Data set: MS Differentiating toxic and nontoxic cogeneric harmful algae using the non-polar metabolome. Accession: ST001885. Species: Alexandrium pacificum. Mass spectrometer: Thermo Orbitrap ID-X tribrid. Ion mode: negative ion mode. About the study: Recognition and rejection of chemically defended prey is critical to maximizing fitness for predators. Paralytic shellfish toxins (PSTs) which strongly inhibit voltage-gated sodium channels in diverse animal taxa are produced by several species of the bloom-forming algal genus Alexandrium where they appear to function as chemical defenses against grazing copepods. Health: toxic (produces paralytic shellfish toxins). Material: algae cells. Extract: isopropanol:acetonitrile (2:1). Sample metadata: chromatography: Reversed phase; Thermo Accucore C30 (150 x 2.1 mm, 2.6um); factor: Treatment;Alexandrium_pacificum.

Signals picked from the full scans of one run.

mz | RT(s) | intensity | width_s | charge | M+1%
761.630 | 220 | 5.6e5 | 12 | 1 | 57
597.537 | 220 | 5.6e5 | 8 | - | -
765.661 | 220 | 5.3e5 | 12 | 1 | 60
837.683 | 220 | 5.2e5 | 11 | - | -
738.634 | 220 | 4.9e5 | 9 | - | -
851.662 | 220 | 4.8e5 | 10 | - | -
531.383 | 220 | 4.6e5 | 6 | - | -
921.740 | 220 | 4.5e5 | 10 | - | -
836.670 | 220 | 4.5e5 | 12 | - | -
891.693 | 220 | 4.3e5 | 10 | - | -
849.719 | 220 | 4.0e5 | 12 | 1 | 70
819.708 | 220 | 4.0e5 | 12 | - | -
719.510 | 220 | 3.9e5 | 8 | - | -
723.651 | 220 | 3.8e5 | 10 | - | -
851.698 | 220 | 3.7e5 | 13 | 1 | 77
737.667 | 220 | 3.7e5 | 12 | - | -
907.725 | 220 | 3.7e5 | 12 | 1 | 70
817.657 | 220 | 3.4e5 | 8 | - | -
907.689 | 220 | 3.4e5 | 9 | - | -
739.609 | 220 | 3.2e5 | 9 | - | -
411.348 | 220 | 3.1e5 | 9 | - | -
613.496 | 220 | 3.1e5 | 7 | - | -
299.099 | 220 | 3.0e5 | 9 | - | -
866.681 | 220 | 2.9e5 | 14 | - | -
806.696 | 220 | 2.8e5 | 13 | - | -
709.626 | 220 | 2.8e5 | 7 | - | -
811.667 | 220 | 2.8e5 | 4 | - | -
963.751 | 220 | 2.7e5 | 15 | - | -
751.682 | 220 | 2.6e5 | 15 | - | -
568.466 | 220 | 2.6e5 | 6 | - | -
775.682 | 220 | 2.5e5 | 4 | - | -
917.745 | 220 | 2.5e5 | 3 | - | -
821.615 | 220 | 2.5e5 | 12 | - | -
823.703 | 220 | 2.5e5 | 6 | - | -
845.688 | 220 | 2.3e5 | 7 | - | -
615.512 | 220 | 2.1e5 | 3 | - | -
713.549 | 220 | 2.1e5 | 6 | - | -
749.630 | 221 | 1.5e6 | 12 | 1 | 58
719.619 | 221 | 1.4e6 | 11 | 1 | 41
647.598 | 221 | 1.3e6 | 9 | 1 | 46
495.443 | 221 | 1.2e6 | 12 | - | -
608.534 | 221 | 1.1e6 | 8 | - | -
794.579 | 221 | 1.1e6 | 4 | 1 | 45
751.646 | 221 | 1.0e6 | 11 | 1 | 57
581.551 | 221 | 1.0e6 | 9 | 1 | 40
522.462 | 221 | 8.6e5 | 7 | - | -
383.353 | 221 | 8.5e5 | 5 | - | -
736.618 | 221 | 8.4e5 | 13 | - | -
777.661 | 221 | 8.1e5 | 13 | 1 | 61
763.646 | 221 | 8.1e5 | 12 | 1 | 59
609.510 | 221 | 7.6e5 | 12 | - | -
675.593 | 221 | 7.3e5 | 11 | 1 | 42
706.607 | 221 | 7.3e5 | 10 | - | -
958.611 | 221 | 7.2e5 | 6 | - | -
849.683 | 221 | 6.5e5 | 8 | 1 | 53
747.651 | 221 | 6.4e5 | 12 | 1 | 52
557.470 | 221 | 6.2e5 | 7 | - | -
847.703 | 221 | 5.5e5 | 10 | - | -
849.585 | 221 | 5.0e5 | 4 | - | -
731.619 | 221 | 4.6e5 | 7 | - | -
536.478 | 221 | 4.4e5 | 7 | - | -
724.618 | 221 | 4.4e5 | 7 | - | -
595.567 | 221 | 4.2e5 | 8 | - | -
581.542 | 221 | 4.0e5 | 7 | - | -
875.699 | 221 | 3.7e5 | 12 | - | -
549.454 | 221 | 3.4e5 | 7 | - | -
921.704 | 221 | 3.3e5 | 12 | - | -
831.672 | 221 | 3.0e5 | 12 | - | -
776.649 | 221 | 2.9e5 | 11 | - | -
879.730 | 221 | 2.9e5 | 13 | - | -
893.745 | 221 | 2.8e5 | 12 | - | -
718.607 | 221 | 2.7e5 | 18 | - | -
820.639 | 221 | 2.5e5 | 3 | - | -
861.546 | 221 | 2.4e5 | 3 | - | -
862.686 | 221 | 2.4e5 | 11 | - | -
662.500 | 221 | 2.2e5 | 4 | - | -
923.720 | 221 | 2.1e5 | 8 | - | -
666.576 | 221 | 8.2e5 | 10 | - | -
705.371 | 221 | 7.4e5 | 4 | - | -
647.562 | 221 | 6.7e5 | 12 | 1 | 61
581.478 | 221 | 5.8e5 | 8 | 1 | 36
795.672 | 221 | 5.2e5 | 9 | 1 | 57
984.679 | 221 | 4.5e5 | 7 | 1 | 56
719.656 | 221 | 4.2e5 | 9 | 1 | 63
724.581 | 221 | 4.0e5 | 4 | - | -
789.625 | 221 | 3.6e5 | 12 | - | -
834.691 | 221 | 3.3e5 | 12 | - | -
623.553 | 221 | 3.3e5 | 10 | - | -
933.740 | 221 | 3.1e5 | 12 | - | -
790.665 | 221 | 3.1e5 | 12 | - | -
906.713 | 221 | 2.7e5 | 8 | - | -
875.735 | 221 | 2.7e5 | 12 | - | -
603.535 | 221 | 2.6e5 | 2 | - | -
835.630 | 221 | 2.6e5 | 4 | - | -
780.608 | 221 | 2.4e5 | 5 | - | -
903.730 | 221 | 2.4e5 | 31 | - | -
739.646 | 221 | 2.3e5 | 9 | - | -
931.761 | 221 | 2.2e5 | 6 | - | -
761.594 | 221 | 2.1e5 | 15 | - | -
677.572 | 222 | 1.7e6 | 12 | 1 | 46
709.599 | 222 | 1.1e6 | 11 | - | -
465.432 | 222 | 9.9e5 | 9 | 1 | 34
633.546 | 222 | 9.6e5 | 11 | 1 | 54
737.630 | 222 | 8.2e5 | 12 | - | -
681.604 | 222 | 6.6e5 | 12 | 1 | 46
747.614 | 222 | 6.6e5 | 12 | 1 | 55
807.636 | 222 | 6.5e5 | 11 | - | -
821.688 | 222 | 6.2e5 | 11 | 1 | 48
779.677 | 222 | 5.7e5 | 13 | - | -
983.595 | 222 | 5.6e5 | 3 | - | -
805.693 | 222 | 5.2e5 | 9 | - | -
705.640 | 222 | 5.1e5 | 12 | - | -
173.435 | 222 | 5.0e5 | 12 | - | -
681.567 | 222 | 4.6e5 | 9 | - | -
877.678 | 222 | 4.4e5 | 10 | 1 | 56
668.591 | 222 | 3.6e5 | 12 | - | -
937.736 | 222 | 3.5e5 | 10 | - | -
653.563 | 222 | 3.2e5 | 3 | - | -
745.635 | 222 | 3.1e5 | 7 | - | -
965.766 | 222 | 3.0e5 | 6 | - | -
231.932 | 222 | 3.0e5 | 8 | - | -
606.518 | 222 | 3.0e5 | 7 | - | -
817.693 | 222 | 2.9e5 | 13 | - | -
717.640 | 222 | 2.9e5 | 13 | - | -
467.448 | 222 | 2.9e5 | 8 | - | -
947.756 | 222 | 2.7e5 | 8 | - | -
889.750 | 222 | 2.5e5 | 5 | - | -
821.724 | 222 | 2.5e5 | 13 | - | -
511.474 | 222 | 2.4e5 | 3 | - | -
641.528 | 222 | 2.2e5 | 9 | - | -
838.686 | 222 | 2.2e5 | 11 | - | -
844.590 | 222 | 1.9e5 | 3 | - | -
691.588 | 222 | 1.7e6 | 12 | 1 | 53
721.599 | 222 | 1.7e6 | 12 | - | -
451.416 | 222 | 1.7e6 | 9 | 1 | 28
605.551 | 222 | 1.6e6 | 9 | 1 | 44
649.614 | 222 | 1.5e6 | 10 | - | -
758.498 | 222 | 1.4e6 | 3 | 1 | 44
705.604 | 222 | 1.1e6 | 12 | - | -
733.635 | 222 | 1.0e6 | 12 | 1 | 52
735.651 | 222 | 1.0e6 | 12 | 1 | 45
411.221 | 222 | 7.7e5 | 3 | - | -
779.641 | 222 | 7.5e5 | 12 | 1 | 65
723.614 | 222 | 7.1e5 | 12 | - | -
761.667 | 222 | 6.8e5 | 10 | 1 | 47
863.698 | 222 | 6.8e5 | 11 | 1 | 47
835.703 | 222 | 6.5e5 | 6 | 1 | 42
703.458 | 222 | 6.5e5 | 3 | 1 | 56
593.551 | 222 | 6.4e5 | 12 | - | -
749.666 | 222 | 5.5e5 | 9 | 1 | 49
808.676 | 222 | 5.3e5 | 12 | 1 | 70
794.660 | 222 | 5.2e5 | 11 | - | -
621.521 | 222 | 5.2e5 | 7 | - | -
680.628 | 222 | 4.7e5 | 13 | - | -
893.709 | 222 | 4.6e5 | 11 | - | -
877.714 | 222 | 4.5e5 | 8 | 1 | 60
611.553 | 222 | 4.4e5 | 11 | - | -
792.681 | 222 | 4.3e5 | 12 | - | -
861.683 | 222 | 4.3e5 | 11 | - | -
781.620 | 222 | 4.1e5 | 13 | 1 | 55
847.667 | 222 | 4.0e5 | 12 | - | -
689.609 | 222 | 3.8e5 | 10 | - | -
865.714 | 222 | 3.8e5 | 12 | - | -
803.677 | 222 | 3.7e5 | 12 | 1 | 59
675.557 | 222 | 3.6e5 | 10 | - | -
848.707 | 222 | 3.5e5 | 7 | - | -
831.709 | 222 | 3.5e5 | 12 | - | -
959.615 | 222 | 3.2e5 | 3 | - | -
704.628 | 222 | 3.1e5 | 13 | - | -
746.469 | 222 | 3.0e5 | 4 | - | -
817.435 | 222 | 2.9e5 | 4 | - | -
463.416 | 222 | 2.9e5 | 3 | - | -
311.296 | 222 | 2.9e5 | 3 | - | -
863.735 | 222 | 2.8e5 | 14 | - | -
653.500 | 222 | 2.8e5 | 10 | - | -
859.704 | 222 | 2.6e5 | 4 | - | -
558.474 | 222 | 2.5e5 | 6 | - | -
622.513 | 222 | 2.4e5 | 11 | - | -
881.709 | 222 | 2.2e5 | 10 | - | -
693.429 | 222 | 2.2e5 | 3 | - | -
922.744 | 222 | 2.1e5 | 13 | - | -
735.614 | 223 | 1.6e6 | 12 | - | -
539.469 | 223 | 1.2e6 | 8 | 1 | 35
747.465 | 223 | 1.2e6 | 4 | 1 | 47
637.577 | 223 | 9.4e5 | 13 | - | -
717.604 | 223 | 5.7e5 | 8 | - | -
775.646 | 223 | 5.6e5 | 11 | - | -
793.693 | 223 | 5.3e5 | 11 | - | -
686.476 | 223 | 5.3e5 | 4 | - | -
695.619 | 223 | 5.3e5 | 12 | - | -
789.662 | 223 | 5.2e5 | 12 | - | -
833.688 | 223 | 5.0e5 | 12 | - | -
707.656 | 223 | 4.6e5 | 9 | 1 | 48
763.682 | 223 | 4.4e5 | 11 | - | -
891.730 | 223 | 4.4e5 | 9 | 1 | 53
820.676 | 223 | 4.2e5 | 9 | - | -
703.588 | 223 | 4.2e5 | 8 | - | -
905.746 | 223 | 3.6e5 | 13 | 1 | 64
671.539 | 223 | 3.1e5 | 7 | - | -
592.502 | 223 | 2.4e5 | 8 | - | -
381.337 | 223 | 2.1e5 | 9 | - | -
509.459 | 223 | 1.6e6 | 8 | 1 | 42
677.609 | 223 | 1.4e6 | 9 | 1 | 63
686.501 | 223 | 4.0e5 | 3 | - | -
767.641 | 223 | 3.8e5 | 19 | 1 | 60
159.975 | 223 | 3.2e5 | 4 | - | -
889.714 | 223 | 3.2e5 | 12 | - | -
833.724 | 223 | 2.9e5 | 5 | - | -
721.671 | 223 | 2.7e5 | 11 | - | -
935.757 | 223 | 2.3e5 | 4 | - | -
807.672 | 224 | 8.4e5 | 12 | - | -
665.609 | 224 | 6.7e5 | 12 | 1 | 41
819.574 | 224 | 4.7e5 | 4 | 1 | 56
919.725 | 224 | 4.0e5 | 12 | - | -
777.698 | 224 | 3.6e5 | 12 | - | -
709.526 | 224 | 3.6e5 | 7 | - | -
695.610 | 224 | 3.3e5 | 12 | - | -
861.719 | 224 | 2.9e5 | 13 | - | -
649.468 | 224 | 2.9e5 | 6 | - | -
780.681 | 224 | 2.9e5 | 13 | - | -
816.519 | 224 | 2.6e5 | 3 | - | -
790.503 | 224 | 2.4e5 | 3 | - | -
692.628 | 224 | 2.4e5 | 10 | - | -
397.369 | 224 | 2.3e5 | 4 | - | -
873.719 | 224 | 2.2e5 | 6 | - | -
538.457 | 224 | 2.1e5 | 3 | - | -
744.491 | 225 | 1.6e6 | 4 | 1 | 42
715.500 | 225 | 6.1e5 | 4 | - | -
795.636 | 225 | 3.1e5 | 6 | - | -
776.545 | 225 | 2.1e5 | 4 | - | -
1071.633 | 225 | 1.8e6 | 4 | 1 | 55
789.516 | 225 | 6.9e5 | 4 | 1 | 44
819.527 | 225 | 5.2e5 | 4 | 1 | 74
594.554 | 225 | 2.5e5 | 13 | - | -
794.696 | 225 | 2.4e5 | 13 | - | -
738.670 | 225 | 2.3e5 | 6 | - | -
823.631 | 225 | 2.2e5 | 5 | - | -
677.536 | 225 | 1.9e5 | 5 | - | -
693.471 | 226 | 5.5e5 | 4 | - | -
635.453 | 226 | 4.9e5 | 3 | 1 | 59
647.537 | 226 | 4.7e5 | 4 | 1 | 58
523.502 | 226 | 3.7e5 | 5 | - | -
767.641 | 226 | 2.6e5 | 6 | - | -
877.751 | 226 | 2.6e5 | 8 | - | -
649.516 | 226 | 2.3e5 | 3 | - | -
680.511 | 226 | 1.7e6 | 3 | 1 | 47
679.624 | 226 | 1.0e6 | 12 | - | -
819.521 | 226 | 6.8e5 | 5 | 1 | 57
793.511 | 226 | 5.2e5 | 6 | 1 | 55
638.581 | 226 | 5.0e5 | 12 | - | -
920.728 | 226 | 2.6e5 | 2 | - | -
859.667 | 226 | 2.2e5 | 6 | - | -
651.584 | 226 | 2.1e5 | 5 | - | -
453.432 | 227 | 1.7e6 | 3 | 1 | 31
842.579 | 227 | 1.0e6 | 7 | 1 | 69
699.465 | 227 | 5.2e5 | 2 | 1 | 47
1097.649 | 227 | 1.8e6 | 4 | 1 | 63
779.499 | 227 | 2.1e5 | 3 | - | -
545.399 | 227 | 2.0e5 | 3 | - | -
912.582 | 228 | 7.9e5 | 9 | - | -
721.502 | 230 | 1.9e5 | 4 | - | -
668.493 | 230 | 1.6e6 | 8 | 1 | 39
834.567 | 230 | 8.0e5 | 7 | 1 | 54
765.516 | 231 | 2.6e5 | 9 | - | -
720.490 | 231 | 1.9e6 | 3 | 1 | 22
1607.172 | 231 | 7.8e5 | 6 | 1 | 108
1520.092 | 231 | 4.5e5 | 3 | 1 | 52
913.586 | 231 | 3.9e5 | 9 | - | -
716.487 | 231 | 3.9e5 | 4 | - | -
1519.088 | 231 | 2.9e5 | 4 | - | -
1544.161 | 231 | 2.9e5 | 4 | 1 | 70
784.574 | 231 | 2.3e5 | 5 | - | -
846.529 | 232 | 2.7e5 | 5 | - | -
1505.071 | 233 | 6.3e5 | 4 | 1 | 141
809.581 | 233 | 1.6e6 | 9 | 1 | 22
870.610 | 233 | 5.8e5 | 5 | 1 | 59
671.510 | 233 | 5.1e5 | 4 | - | -
688.516 | 233 | 4.8e5 | 3 | - | -
523.474 | 234 | 1.1e6 | 12 | 1 | 33
705.474 | 234 | 7.9e5 | 2 | 1 | 44
650.617 | 234 | 3.1e5 | 6 | - | -
795.636 | 234 | 1.9e5 | 8 | - | -
621.546 | 234 | 1.8e6 | 11 | 1 | 42
605.551 | 234 | 1.7e6 | 10 | 1 | 46
749.481 | 234 | 1.5e6 | 4 | 1 | 50
609.546 | 234 | 1.2e6 | 11 | - | -
691.588 | 234 | 1.0e6 | 12 | - | -
579.499 | 234 | 8.5e5 | 26 | - | -
451.416 | 234 | 8.1e5 | 4 | 1 | 32
633.546 | 234 | 6.5e5 | 6 | - | -
807.672 | 234 | 5.8e5 | 3 | - | -
805.657 | 234 | 5.8e5 | 11 | 1 | 68
693.640 | 234 | 4.3e5 | 10 | 1 | 39
592.539 | 234 | 4.0e5 | 4 | - | -
748.484 | 234 | 3.9e5 | 3 | - | -
717.604 | 234 | 3.9e5 | 4 | - | -
723.578 | 234 | 3.7e5 | 4 | - | -
807.636 | 234 | 3.5e5 | 12 | 1 | 57
719.583 | 234 | 3.2e5 | 4 | - | -
567.463 | 234 | 2.9e5 | 17 | - | -
752.613 | 234 | 2.8e5 | 17 | - | -
795.672 | 234 | 2.8e5 | 11 | - | -
651.520 | 234 | 2.8e5 | 4 | - | -
618.554 | 234 | 2.7e5 | 12 | - | -
525.454 | 234 | 2.5e5 | 4 | - | -
734.602 | 234 | 2.5e5 | 22 | - | -
876.738 | 234 | 2.4e5 | 4 | - | -
591.499 | 234 | 2.3e5 | 5 | - | -
582.518 | 234 | 2.3e5 | 10 | - | -
802.561 | 234 | 2.2e5 | 9 | - | -
524.514 | 234 | 2.2e5 | 5 | - | -
667.552 | 234 | 2.1e5 | 10 | - | -
825.531 | 234 | 2.0e5 | 6 | - | -
818.696 | 234 | 2.0e5 | 9 | - | -
880.697 | 234 | 2.0e5 | 3 | - | -
707.619 | 235 | 1.2e6 | 11 | - | -
695.619 | 235 | 1.1e6 | 10 | 1 | 40
735.615 | 235 | 1.1e6 | 11 | - | -
647.598 | 235 | 1.1e6 | 4 | - | -
677.572 | 235 | 1.0e6 | 12 | 1 | 48
651.557 | 235 | 1.0e6 | 11 | - | -
694.607 | 235 | 9.1e5 | 13 | - | -
705.604 | 235 | 9.0e5 | 10 | - | -
681.604 | 235 | 8.1e5 | 10 | 1 | 52
551.469 | 235 | 6.6e5 | 7 | 1 | 36
750.633 | 235 | 6.1e5 | 11 | - | -
723.615 | 235 | 5.8e5 | 12 | - | -
539.469 | 235 | 4.8e5 | 9 | 1 | 31
695.583 | 235 | 4.6e5 | 6 | - | -
777.625 | 235 | 4.5e5 | 10 | - | -
747.614 | 235 | 4.4e5 | 20 | - | -
710.602 | 235 | 4.3e5 | 4 | - | -
649.541 | 235 | 4.3e5 | 12 | 1 | 55
761.630 | 235 | 4.1e5 | 10 | - | -
823.667 | 235 | 3.9e5 | 11 | - | -
780.681 | 235 | 3.8e5 | 12 | - | -
737.594 | 235 | 3.6e5 | 12 | - | -
578.523 | 235 | 3.3e5 | 11 | - | -
708.586 | 235 | 3.0e5 | 11 | - | -
586.484 | 235 | 3.0e5 | 4 | - | -
663.629 | 235 | 3.0e5 | 18 | 1 | 43
467.411 | 235 | 2.9e5 | 7 | - | -
822.655 | 235 | 2.8e5 | 13 | - | -
653.572 | 235 | 2.7e5 | 11 | - | -
845.688 | 235 | 2.3e5 | 7 | - | -
595.567 | 235 | 2.1e5 | 11 | - | -
690.612 | 235 | 2.0e5 | 8 | - | -
625.505 | 235 | 2.0e5 | 4 | - | -
507.443 | 236 | 4.4e5 | 4 | - | -
637.568 | 236 | 3.2e5 | 5 | - | -
807.708 | 236 | 3.1e5 | 10 | 1 | 62
875.698 | 236 | 2.6e5 | 20 | - | -
454.435 | 236 | 2.5e5 | 5 | - | -
972.627 | 236 | 2.5e5 | 5 | 1 | 60
735.578 | 236 | 2.4e5 | 28 | - | -
753.625 | 236 | 2.3e5 | 10 | - | -
708.659 | 236 | 2.3e5 | 6 | - | -
423.385 | 236 | 2.0e5 | 12 | - | -
922.744 | 236 | 2.0e5 | 7 | - | -
795.527 | 236 | 1.1e6 | 5 | 1 | 56
809.651 | 236 | 3.0e5 | 18 | - | -
807.518 | 236 | 2.2e5 | 4 | - | -
837.647 | 236 | 2.0e5 | 7 | - | -
703.588 | 237 | 2.6e5 | 19 | - | -
1009.611 | 237 | 1.3e6 | 4 | 1 | 60
231.932 | 237 | 3.0e5 | 7 | - | -
1433.003 | 237 | 2.0e5 | 2 | - | -
684.449 | 237 | 1.9e5 | 3 | - | -
883.519 | 238 | 3.7e5 | 4 | 1 | 57
862.626 | 238 | 3.5e5 | 4 | 1 | 61
996.657 | 238 | 3.3e5 | 4 | - | -
772.513 | 238 | 6.4e5 | 4 | 1 | 36
745.541 | 238 | 4.6e5 | 5 | 1 | 45
635.537 | 238 | 2.4e5 | 4 | - | -
299.099 | 238 | 2.1e5 | 6 | - | -
1040.901 | 239 | 7.1e5 | 3 | 1 | 69
1240.975 | 239 | 2.1e5 | 3 | - | -
821.542 | 239 | 1.1e6 | 4 | 1 | 58
1066.917 | 239 | 5.6e5 | 3 | 1 | 78
763.682 | 239 | 5.1e5 | 10 | 1 | 52
771.518 | 239 | 4.7e5 | 5 | - | -
823.703 | 239 | 3.5e5 | 6 | - | -
701.500 | 239 | 3.2e5 | 2 | - | -
712.492 | 239 | 3.2e5 | 5 | - | -
705.531 | 239 | 3.1e5 | 9 | - | -
891.693 | 239 | 2.4e5 | 10 | - | -
862.686 | 239 | 2.2e5 | 6 | - | -
637.505 | 239 | 2.2e5 | 9 | - | -
525.490 | 239 | 2.1e5 | 7 | - | -
717.495 | 240 | 1.3e6 | 4 | 1 | 39
637.541 | 240 | 9.6e5 | 10 | 1 | 48
459.409 | 240 | 8.3e5 | 3 | - | -
565.483 | 240 | 6.9e5 | 7 | - | -
583.414 | 240 | 5.8e5 | 3 | 1 | 27
779.677 | 240 | 5.4e5 | 11 | - | -
737.630 | 240 | 5.4e5 | 13 | 1 | 62
617.551 | 240 | 5.3e5 | 23 | - | -
706.607 | 240 | 5.2e5 | 5 | - | -
383.353 | 240 | 5.2e5 | 5 | - | -
665.536 | 240 | 3.9e5 | 9 | - | -
